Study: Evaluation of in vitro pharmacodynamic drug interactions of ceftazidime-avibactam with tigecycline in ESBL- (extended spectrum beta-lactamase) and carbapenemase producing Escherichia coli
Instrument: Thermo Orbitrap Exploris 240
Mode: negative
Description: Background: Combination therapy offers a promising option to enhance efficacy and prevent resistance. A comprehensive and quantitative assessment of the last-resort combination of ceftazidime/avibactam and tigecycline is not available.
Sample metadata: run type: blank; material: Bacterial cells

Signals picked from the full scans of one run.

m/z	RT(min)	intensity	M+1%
714.5078	0.87	2.5e5	39
345.1479	0.87	2.2e5	26
372.1670	0.87	2.2e5	-
325.1662	0.87	2.0e5	-
702.5076	0.87	1.9e5	47
283.1665	0.87	1.7e5	-
220.1466	0.87	1.3e5	-
307.1553	0.87	1.2e5	-
243.1967	0.87	1.1e5	-
339.1821	0.87	1.0e5	-
315.2542	0.87	9.0e4	-
281.1761	0.87	9.0e4	-
213.1498	0.87	8.8e4	-
279.1603	0.87	8.5e4	-
730.5388	0.87	8.1e4	-
299.1867	0.87	7.9e4	-
255.1969	0.87	7.7e4	-
229.1810	0.87	7.7e4	-
241.1811	0.87	7.6e4	-
227.1654	0.87	7.1e4	-
263.1654	0.87	6.8e4	-
138.0198	0.87	6.5e4	-
155.0716	0.87	6.1e4	-
349.2026	0.87	6.0e4	-
183.0049	0.87	5.5e4	-
728.5225	0.87	5.3e4	-
207.1393	0.87	5.0e4	-
265.1811	0.87	5.0e4	-
110.9411	0.87	5.0e4	-
245.1395	0.87	5.0e4	-
285.1345	0.87	4.9e4	-
417.2289	0.87	4.8e4	-
259.1551	0.87	4.3e4	-
269.1759	0.87	4.1e4	-
335.1869	0.87	3.5e4	-
267.0790	0.87	3.4e4	-
387.2759	0.87	3.4e4	-
273.1710	0.87	3.3e4	-
686.4749	0.87	3.2e4	-
359.2102	0.87	2.7e4	-
